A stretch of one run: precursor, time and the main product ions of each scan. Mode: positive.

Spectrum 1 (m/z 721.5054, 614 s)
158.9579 4
226.9496 15
243.9399 3
362.9266 5
420.8759 3
447.8873 3
685.3500 5
685.4357 100
686.4352 16
721.5059 20

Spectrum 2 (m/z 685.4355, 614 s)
683.4365 1
685.4363 100

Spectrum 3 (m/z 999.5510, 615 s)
226.9494 3
337.1041 100
338.1071 19
339.1127 3
685.4382 23
686.4431 8

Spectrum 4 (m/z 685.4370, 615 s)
685.1642 1
685.2493 1
685.4362 100

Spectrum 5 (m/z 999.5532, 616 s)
337.1045 100
338.1075 19
339.1100 3
685.4369 16
686.4415 7

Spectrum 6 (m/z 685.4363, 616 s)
685.2340 1
685.4365 100

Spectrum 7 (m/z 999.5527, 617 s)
226.9522 3
337.1043 100
338.1091 16
685.4337 15
686.4392 7

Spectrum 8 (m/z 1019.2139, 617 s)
226.9531 2
355.2751 1
994.6740 1
995.1873 2
995.6845 2
1016.2328 3
1016.7366 3
1017.2468 2
1017.6839 21
1019.2113 100

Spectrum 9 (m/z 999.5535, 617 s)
226.9504 3
337.1047 100
338.1081 22
685.4362 22
686.4371 8
687.4454 2

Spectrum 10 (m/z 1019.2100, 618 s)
158.9664 2
226.9512 2
994.6751 1
995.6791 1
1015.7196 2
1016.2240 2
1016.7365 2
1017.2383 2
1017.6871 19
1019.2117 100

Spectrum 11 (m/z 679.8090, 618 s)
226.9503 33
247.8298 30
337.1063 36
365.1363 100
366.1448 30
380.2456 27
447.2912 28
467.8125 29
663.4568 36
677.4164 66

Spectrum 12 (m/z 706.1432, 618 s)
158.9634 16
226.9515 70
362.9260 14
365.1335 19
430.9138 26
686.8047 100
687.1365 97
687.4748 41
687.7991 11
706.1417 25

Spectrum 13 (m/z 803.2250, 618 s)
136.1104 16
158.9640 26
226.9527 88
362.9225 18
430.9158 14
498.8950 18
566.8856 8
783.1730 7
801.0567 7
803.2213 100

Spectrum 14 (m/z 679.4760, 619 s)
226.9477 26
247.8290 25
248.1637 20
337.1022 71
365.1312 100
409.2641 21
438.2873 30
467.3063 39
663.4546 30
677.4121 81

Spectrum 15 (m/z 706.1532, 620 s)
158.9635 17
226.9520 64
362.9308 19
365.1338 16
430.9138 29
686.8071 100
687.1407 85
687.4758 55
687.8113 18
706.1494 31

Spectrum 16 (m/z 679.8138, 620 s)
226.9494 22
267.1809 21
337.1058 62
365.1347 100
366.1384 24
447.2874 15
496.3264 19
621.4224 21
663.4520 20
677.4017 44

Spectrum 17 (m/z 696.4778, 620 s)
90.9788 29
158.9659 20
226.9540 60
352.8947 18
362.9121 17
420.8888 20
680.9774 21
694.8861 23
694.9744 52
696.4829 100

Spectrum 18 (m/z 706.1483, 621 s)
158.9639 19
226.9522 92
362.9264 19
365.1364 26
430.9134 41
686.8024 100
687.1379 79
687.4719 67
687.8056 17
706.1482 76

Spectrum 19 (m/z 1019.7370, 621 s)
158.9632 14
226.9530 44
362.9209 13
995.1997 13
1016.3028 12
1016.7436 18
1017.2322 12
1017.6929 76
1018.0871 12
1018.1924 100

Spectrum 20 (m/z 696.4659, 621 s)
158.9639 17
226.9522 36
311.2928 14
337.1066 13
426.9512 10
430.9228 13
628.8706 11
694.4645 27
694.9630 15
696.4659 100

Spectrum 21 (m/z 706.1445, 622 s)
90.9786 16
158.9633 21
226.9515 84
362.9282 21
430.9137 48
686.8002 100
687.1373 89
687.4744 45
687.8010 27
706.1474 100

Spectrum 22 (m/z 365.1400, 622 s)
90.9763 18
158.9640 17
159.9686 1
161.0212 1
162.9956 1
226.9508 18
228.9552 1
243.1012 1
363.2338 1
365.1347 100

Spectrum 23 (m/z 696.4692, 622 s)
90.9766 22
135.0045 22
158.9655 40
216.9217 38
226.9512 79
311.2926 29
420.8881 29
556.8351 20
693.4628 22
696.4676 100

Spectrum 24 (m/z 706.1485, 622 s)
158.9654 14
226.9518 39
362.9274 19
365.1361 17
430.9147 39
686.8076 57
687.1367 51
687.4727 25
687.8015 13
706.1501 100

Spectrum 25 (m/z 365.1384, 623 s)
90.9770 24
158.9633 14
159.9700 3
162.9927 1
184.8903 1
226.9521 21
227.9531 2
298.9691 1
363.2493 1
365.1363 100

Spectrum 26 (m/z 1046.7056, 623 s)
87.0449 9
158.9644 30
226.9513 85
362.9254 26
430.9130 31
838.8688 13
906.8359 10
1018.6945 12
1019.2314 9
1046.7032 100

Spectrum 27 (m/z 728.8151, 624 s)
685.4412 100
686.4415 48
686.8062 6
687.4463 12
705.4711 13
705.8101 11
706.1426 24
706.4844 12
706.8262 8
725.4893 6

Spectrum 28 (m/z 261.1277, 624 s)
90.9841 4
123.1156 2
161.0930 6
179.1035 3
189.0868 2
205.1066 3
206.1132 2
217.1551 3
219.1233 2
261.1306 100

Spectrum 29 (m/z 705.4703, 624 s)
158.9627 12
226.9512 67
362.9249 11
365.1328 13
430.9129 39
686.8065 29
687.1356 26
687.4703 21
690.1264 8
705.4719 100

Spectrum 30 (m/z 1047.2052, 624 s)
226.9518 29
362.9256 11
430.9234 11
1018.6979 7
1019.2189 9
1023.6984 6
1044.2247 8
1044.7273 6
1045.2231 6
1047.2063 100

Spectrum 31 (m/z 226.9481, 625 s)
83.0861 2
90.9763 100
91.0765 2
144.1049 2
158.9635 36

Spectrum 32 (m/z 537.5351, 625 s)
129.9858 4
226.9575 5
281.2921 23
282.2813 100
283.2808 28
284.2946 7
299.3091 24
300.3166 4
336.9193 7
537.5386 78

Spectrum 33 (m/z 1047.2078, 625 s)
158.9618 6
226.9506 22
362.9278 11
430.9115 9
1023.6993 9
1024.1989 8
1025.2091 5
1044.7365 8
1045.2543 8
1047.2052 100

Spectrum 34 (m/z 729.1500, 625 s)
226.9509 14
685.4360 100
686.4388 53
687.4394 15
705.4736 15
705.8094 20
706.1494 32
706.4831 40
706.8138 20
727.4685 24

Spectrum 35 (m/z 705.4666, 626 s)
158.9643 9
226.9506 43
362.9257 10
365.1318 9
430.9127 22
566.8896 8
686.8064 11
687.1284 9
687.4719 10
705.4724 100

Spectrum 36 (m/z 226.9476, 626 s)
90.9771 100
91.9834 3
158.9630 38

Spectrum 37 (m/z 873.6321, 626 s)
226.9532 22
337.1067 5
362.9314 3
430.9093 7
498.8964 2
559.5172 100
560.5200 39
561.5219 6
566.8931 6
871.7252 2

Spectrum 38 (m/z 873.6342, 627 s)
158.9634 4
226.9516 14
337.1064 4
362.9317 3
430.9147 5
498.9098 3
559.5170 100
560.5214 41
561.5190 8
566.8945 5

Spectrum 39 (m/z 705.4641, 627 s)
158.9662 7
226.9522 38
273.1872 4
362.9267 9
365.1368 11
430.9124 16
686.8013 4
687.1324 5
703.8121 4
705.4676 100

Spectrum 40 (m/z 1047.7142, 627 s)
226.9523 11
430.9198 3
1018.6977 3
1023.6946 5
1024.1851 4
1024.7083 4
1044.6891 3
1044.7339 3
1045.2445 2
1047.7238 100

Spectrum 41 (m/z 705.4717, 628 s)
158.9633 7
226.9517 36
362.9266 8
365.1346 11
430.9131 26
496.8384 4
498.8946 5
687.1389 4
703.8084 4
705.4684 100

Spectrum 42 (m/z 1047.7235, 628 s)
226.9522 8
362.9254 4
430.9062 3
1018.7016 3
1023.7135 2
1024.2062 5
1044.7130 2
1045.2429 3
1045.7437 3
1047.7261 100

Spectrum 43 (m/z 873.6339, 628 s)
158.9636 5
226.9515 21
337.1017 8
362.9290 6
430.9173 4
498.9054 3
559.4413 3
559.5187 100
560.5219 37
561.5297 9

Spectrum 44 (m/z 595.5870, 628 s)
90.9768 25
120.9874 10
158.9626 29
184.8858 15
226.9505 100
291.1271 8
294.9443 8
362.9328 21
430.9095 12
594.0490 12

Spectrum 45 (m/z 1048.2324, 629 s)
226.9502 9
430.9082 4
634.8710 3
1023.6973 4
1024.1940 3
1044.2214 3
1045.2540 4
1045.7451 4
1046.7025 67
1048.2303 100

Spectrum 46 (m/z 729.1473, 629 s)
226.9516 15
685.4370 100
686.4388 55
705.4684 29
705.8026 25
706.1545 60
706.4865 86
706.8218 72
707.1598 37
727.4688 40

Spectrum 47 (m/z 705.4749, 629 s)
158.9655 12
226.9525 45
294.9337 5
362.9256 10
365.1361 9
430.9137 31
505.3318 6
563.3791 5
690.4728 5
705.4711 100

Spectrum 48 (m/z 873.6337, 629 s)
158.9634 8
226.9505 28
337.1039 9
430.9074 6
432.9135 4
559.5163 100
560.4717 5
560.5243 39
561.5219 3
566.8895 11

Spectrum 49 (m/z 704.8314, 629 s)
158.9636 25
226.9510 100
227.9531 10
294.9393 9
362.9292 24
365.1338 14
409.2657 12
430.9135 83
498.9005 19
566.8867 9

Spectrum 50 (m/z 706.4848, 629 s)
87.0443 1
158.9653 1
226.9512 5
362.9260 2
365.1391 1
430.9135 2
498.9034 1
704.4918 2
704.8285 2
706.4850 100

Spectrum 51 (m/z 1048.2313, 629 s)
226.9509 7
362.9240 2
430.9149 5
1017.6895 3
1023.7110 4
1024.1945 5
1044.2316 3
1045.2405 4
1046.7039 34
1048.2297 100

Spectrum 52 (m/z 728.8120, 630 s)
685.4356 80
686.4396 37
705.4637 17
705.8073 15
706.1469 99
706.4854 100
706.8221 79
707.1567 36
725.4834 15
725.8368 13

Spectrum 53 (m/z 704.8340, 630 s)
158.9627 19
226.9500 100
362.9276 34
365.1340 14
389.2510 10
409.2733 10
430.9138 50
498.9006 18
566.8810 15
704.8356 13

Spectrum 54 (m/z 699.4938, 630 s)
158.9628 32
226.9507 100
247.8273 19
267.1762 33
362.9312 22
430.9180 62
438.2846 30
496.3275 24
679.4542 18
696.1371 20

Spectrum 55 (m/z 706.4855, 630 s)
158.9644 1
226.9515 4
362.9271 1
365.1354 1
430.9124 3
704.1508 1
704.4773 2
704.8313 2
704.9825 1
706.4849 100

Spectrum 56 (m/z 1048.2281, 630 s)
226.9508 5
362.9249 2
1017.6678 2
1023.7061 3
1044.7191 5
1045.2596 2
1045.7339 2
1046.6086 2
1046.7007 21
1048.2299 100

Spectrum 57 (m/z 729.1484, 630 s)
226.9468 9
685.4360 61
686.4413 27
705.4593 18
705.7997 17
706.1526 100
706.4865 86
706.8185 61
707.1583 31
727.4732 21

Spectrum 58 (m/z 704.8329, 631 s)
158.9653 18
226.9512 100
294.9397 12
362.9287 25
365.1305 18
389.2486 15
430.9153 84
498.9116 23
563.3709 13
679.4738 11

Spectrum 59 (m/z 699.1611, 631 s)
81.0303 15
117.0887 14
158.9642 34
186.1234 35
226.9525 100
362.9226 25
430.9162 45
438.2827 14
696.4688 16
696.8095 14

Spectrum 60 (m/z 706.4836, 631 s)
158.9649 1
226.9508 3
362.9250 1
365.1362 2
430.9149 2
496.3266 1
704.1456 1
704.4875 2
704.8368 1
706.4857 100

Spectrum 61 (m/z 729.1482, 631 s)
685.4353 55
686.4372 20
705.4651 12
705.8064 16
706.1495 88
706.4869 100
706.8209 71
707.1535 39
707.4926 17
727.4760 24

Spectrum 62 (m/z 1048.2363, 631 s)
215.1665 2
226.9511 4
227.9435 1
1023.6920 2
1044.7317 1
1045.2325 3
1045.7588 2
1045.8102 2
1046.7008 25
1048.2285 100

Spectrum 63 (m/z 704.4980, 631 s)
158.9641 32
226.9507 100
247.8327 11
362.9200 21
365.1298 9
389.2487 9
430.9113 51
467.3097 11
498.8959 10
677.4507 9

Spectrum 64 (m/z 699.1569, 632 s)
117.0908 22
158.9643 27
226.9502 100
362.9272 23
409.2670 23
430.9122 41
438.2866 26
467.3101 17
467.8023 23
696.4636 24

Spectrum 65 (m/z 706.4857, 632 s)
99.0793 1
158.9647 1
226.9507 2
362.9288 1
365.1348 1
430.9116 2
704.4995 1
704.8354 1
704.9718 1
706.4850 100

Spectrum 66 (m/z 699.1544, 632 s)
158.9629 27
175.1345 16
226.9510 100
247.8284 13
362.9247 20
380.7546 14
409.2578 14
430.9126 36
467.3118 22
496.3243 20

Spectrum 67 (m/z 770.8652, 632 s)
90.9786 7
158.9630 18
226.9504 100
362.9233 13
363.9270 6
430.9131 16
498.9009 24
566.8827 19
706.4850 6
706.8198 8

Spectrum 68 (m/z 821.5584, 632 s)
158.9609 14
200.9514 14
226.9498 49
362.9292 25
430.9115 13
706.4756 18
786.0018 15
802.8812 24
806.5447 14
821.5505 100

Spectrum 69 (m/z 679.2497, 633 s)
175.9519 8
226.9529 27
270.9760 9
337.1050 40
365.1358 100
675.9435 13
676.4360 13
676.9457 9
677.3569 13
677.4113 71

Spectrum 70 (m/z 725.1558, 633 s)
685.4382 70
686.4362 21
705.4902 6
706.1521 88
706.4836 100
706.8220 52
707.1508 21
721.5059 7
722.5052 5
725.1542 22

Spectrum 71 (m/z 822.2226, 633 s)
158.9646 16
226.9516 38
685.4415 14
785.5153 14
802.5411 15
802.8873 14
803.2308 16
820.2341 14
820.5728 14
822.2215 100

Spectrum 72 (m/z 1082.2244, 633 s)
226.9516 100
289.0843 15
1046.6989 35
1047.1960 32
1047.7224 84
1048.2190 51
1048.7324 63
1049.2251 16
1049.7346 19
1082.2372 20

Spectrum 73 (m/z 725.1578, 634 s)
226.9508 10
685.4385 68
686.4471 26
687.4446 7
706.1526 57
706.4855 100
706.8217 54
707.1641 16
707.4778 7
725.1491 34

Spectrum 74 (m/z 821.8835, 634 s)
226.9522 64
244.9634 10
681.8423 11
706.1412 10
802.8675 13
803.2272 15
803.5497 11
819.8969 12
820.2130 10
821.8956 100

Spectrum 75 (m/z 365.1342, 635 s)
90.9479 1
90.9768 14
91.9818 1
158.9638 12
226.9512 15
227.9530 1
243.1017 1
363.1644 1
363.2349 1
365.1358 100

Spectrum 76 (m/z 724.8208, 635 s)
216.9253 8
226.9467 11
685.4342 100
686.4375 24
687.4507 9
706.1494 95
706.4888 83
706.8185 79
707.1570 24
724.8183 46

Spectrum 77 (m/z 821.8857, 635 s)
90.9776 10
158.9648 12
226.9547 17
498.9006 10
786.0071 12
786.5276 10
802.8806 17
803.5554 11
803.8925 11
821.8879 100

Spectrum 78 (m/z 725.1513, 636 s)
226.9490 5
685.4360 56
686.4355 22
687.4319 6
706.1484 94
706.4862 100
706.8231 56
707.1533 27
707.4849 7
725.1535 56

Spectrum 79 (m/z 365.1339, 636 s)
90.9764 16
129.9843 1
158.9635 18
159.9656 1
163.0032 2
163.0777 1
226.9511 21
227.9431 1
363.2513 2
365.1349 100

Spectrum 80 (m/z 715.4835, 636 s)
158.9600 19
226.9485 34
337.1057 16
447.8969 23
694.9875 22
712.1342 30
712.9598 20
713.4272 15
713.4771 36
715.4838 100

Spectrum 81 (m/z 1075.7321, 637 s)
226.9527 100
294.9353 11
337.1002 10
362.9296 21
430.9143 26
498.9076 10
770.8612 20
868.6891 11
1047.7267 27
1048.2244 24

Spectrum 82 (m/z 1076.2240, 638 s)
226.9516 62
362.9217 17
430.9139 24
770.8467 8
1047.7275 21
1048.2258 9
1048.7279 14
1052.7112 9
1053.6909 8
1076.2297 100

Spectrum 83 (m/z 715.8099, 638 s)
158.9620 23
185.1128 19
226.9495 50
447.8989 25
712.1415 14
712.4547 15
713.3576 18
713.4868 25
713.9592 13
715.8150 100

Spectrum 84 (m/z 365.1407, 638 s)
90.9772 15
158.9625 12
226.9167 1
226.9519 16
227.9548 1
243.0918 1
297.0008 1
363.1695 1
363.2135 1
365.1353 100

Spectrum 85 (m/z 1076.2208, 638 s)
158.9637 11
226.9510 68
362.9226 21
430.9148 38
566.8836 8
1047.7266 13
1048.2240 20
1052.7247 12
1073.7477 9
1076.2295 100

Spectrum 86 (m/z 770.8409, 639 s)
158.9639 15
226.9507 100
227.9526 7
362.9299 15
430.9132 24
498.8939 20
566.8938 8
634.8741 8
724.8055 6
725.1472 11

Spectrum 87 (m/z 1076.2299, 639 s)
226.9506 32
362.9160 8
430.9156 15
498.8834 5
770.8564 10
906.8161 5
1047.7322 9
1048.2274 9
1074.2172 6
1076.2266 100

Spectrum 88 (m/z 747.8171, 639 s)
226.9506 77
706.4896 39
724.8149 80
725.1396 91
725.4887 62
725.8260 100
726.1520 37
744.5002 28
744.8313 27
745.8394 23

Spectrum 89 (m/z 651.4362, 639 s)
158.9659 4
226.9547 7
312.0173 4
337.1039 100
338.1059 27
647.4262 4
648.1078 4
648.4344 11
649.4125 7
651.4431 10

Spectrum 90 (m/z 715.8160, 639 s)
115.0722 13
226.9494 56
238.9563 15
243.9397 25
447.9065 23
695.4830 22
712.9626 21
713.7477 15
713.9785 15
715.8157 100

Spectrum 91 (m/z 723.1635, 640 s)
226.9532 32
243.9430 11
316.2021 13
317.9288 12
685.4372 100
686.4422 31
705.4604 11
706.1525 53
706.5090 16
721.4991 14

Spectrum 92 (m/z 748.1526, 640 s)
158.9667 24
226.9490 64
706.1426 21
724.8107 33
725.1527 100
725.4930 60
725.8219 47
726.1663 26
744.8337 22
745.1711 22

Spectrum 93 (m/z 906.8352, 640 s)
158.9620 19
226.9505 100
362.9268 27
430.9118 22
498.9051 14
634.8667 15
702.8732 12
880.2471 13
902.5905 17
903.1084 17

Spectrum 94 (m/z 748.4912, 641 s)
200.9497 20
226.9520 41
706.4909 30
724.7548 17
724.8139 91
725.1476 100
725.4886 71
725.8335 75
726.1627 51
744.8398 29

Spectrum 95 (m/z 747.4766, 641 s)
226.9506 100
706.1401 22
706.4833 53
724.8210 33
725.1523 69
725.4958 88
725.8276 79
726.1605 52
744.4890 48
747.4860 37

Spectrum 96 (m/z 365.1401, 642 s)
90.9773 13
158.9630 8
162.9953 1
226.9510 18
227.9519 1
258.2781 1
363.1355 1
363.2101 1
363.2468 1
365.1346 100

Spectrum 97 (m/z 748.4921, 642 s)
226.9531 40
706.1417 21
706.4805 24
706.8178 18
724.8104 73
725.1493 100
725.4918 81
725.8240 70
726.1653 49
726.5017 24

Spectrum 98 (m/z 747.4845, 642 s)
158.9661 27
226.9496 38
706.4829 31
724.8201 62
725.1472 100
725.4898 97
725.8290 99
726.1594 40
744.5055 28
744.8405 42

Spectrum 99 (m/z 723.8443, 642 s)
158.9648 10
215.1526 9
226.9500 24
685.4340 100
686.4366 33
687.4370 9
706.1456 43
706.4847 36
706.8141 17
721.4868 20

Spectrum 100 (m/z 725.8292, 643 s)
226.9492 3
685.4338 19
686.4385 13
687.4373 3
706.1517 12
706.4822 12
706.8164 6
707.1526 4
723.4950 5
725.8284 100

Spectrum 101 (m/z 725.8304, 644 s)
685.4339 15
686.4438 8
687.4456 3
706.1512 7
706.4842 11
706.8166 4
723.8279 2
724.1793 6
724.2508 3
725.8301 100

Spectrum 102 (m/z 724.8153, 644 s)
685.4327 48
686.4410 21
687.4368 4
706.1501 9
706.2146 3
706.4812 8
706.8141 6
707.1531 3
721.5016 3
724.8152 100

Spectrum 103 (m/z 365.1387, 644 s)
90.9765 18
158.9638 14
162.9968 1
226.9522 15
243.1049 2
295.9326 1
298.9789 2
363.1571 1
363.2441 2
365.1349 100

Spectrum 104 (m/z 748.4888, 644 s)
226.9520 54
709.3760 14
724.8105 45
725.1465 27
725.4935 100
725.8323 62
726.1610 39
726.4894 12
744.8385 21
748.4994 16

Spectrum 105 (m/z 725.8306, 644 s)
685.4376 10
686.4316 5
706.1444 7
706.4930 4
706.8156 5
723.4957 3
723.8379 3
724.1726 2
724.2548 2
725.8298 100

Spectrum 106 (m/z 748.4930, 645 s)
226.9483 30
709.3880 13
724.8217 18
725.1507 50
725.4945 94
725.8312 100
726.1653 56
726.5029 34
726.8325 19
745.1666 13

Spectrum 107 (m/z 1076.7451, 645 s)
158.9647 5
226.9484 26
362.9268 9
430.9128 8
566.8874 6
770.8452 4
1053.7266 6
1073.2365 4
1074.2615 4
1076.7411 100

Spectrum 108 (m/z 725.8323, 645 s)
226.9495 2
685.4359 10
686.4351 3
706.1505 3
706.4895 3
706.8187 3
707.1511 2
723.4830 2
723.8313 2
725.8316 100

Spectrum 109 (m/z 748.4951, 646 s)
226.9495 22
724.8134 28
725.1409 27
725.4936 100
725.8262 78
726.1603 72
726.5026 41
726.8332 19
744.8294 15
748.4941 18

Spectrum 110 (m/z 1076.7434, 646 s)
90.9750 5
158.9651 6
226.9505 40
362.9281 15
430.9140 6
770.8434 9
838.8477 6
1047.6890 4
1074.2916 4
1076.7446 100

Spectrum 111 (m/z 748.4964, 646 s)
158.9619 12
226.9494 33
676.5939 9
724.8093 18
725.1479 22
725.4933 100
725.8351 86
726.1616 51
726.4968 45
745.1667 9

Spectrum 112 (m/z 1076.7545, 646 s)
226.9505 29
362.9240 9
430.9211 9
702.8656 5
1039.7114 5
1047.7323 6
1053.2410 5
1073.7465 5
1074.8129 4
1076.7448 100

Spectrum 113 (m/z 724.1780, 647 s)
158.9630 17
226.9497 16
389.2448 19
685.4384 100
686.4351 32
706.1490 19
707.1477 15
721.5043 26
722.5345 15
724.1806 16

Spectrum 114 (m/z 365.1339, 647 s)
90.9770 20
91.9836 1
140.9671 1
158.9627 14
163.0010 1
226.9498 16
227.9519 1
243.0953 1
332.9322 1
365.1337 100

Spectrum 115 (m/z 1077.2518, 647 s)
158.9654 7
226.9491 19
362.9272 13
430.9121 4
498.9041 5
906.8390 4
1052.7307 4
1075.6058 5
1075.7323 25
1077.2476 100

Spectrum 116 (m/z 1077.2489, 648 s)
158.9609 3
226.9511 21
362.9290 5
430.9122 8
770.8492 4
906.8312 3
1075.2841 4
1075.6346 3
1075.7235 18
1077.2482 100

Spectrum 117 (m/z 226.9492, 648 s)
83.0859 2
90.9764 100
144.1004 3
158.9630 34
159.9682 4
161.9659 4
226.9486 3

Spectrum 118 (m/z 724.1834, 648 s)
286.8609 18
313.1972 12
409.2744 12
447.2914 27
685.4323 100
686.4346 45
706.1676 12
720.4368 19
720.5388 15
721.4740 18

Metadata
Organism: Homo sapiens
Mass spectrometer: maXis
Study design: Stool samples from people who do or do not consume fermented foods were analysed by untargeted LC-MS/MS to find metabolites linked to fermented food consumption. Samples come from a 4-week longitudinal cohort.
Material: feces
Project: Danone fermentation study
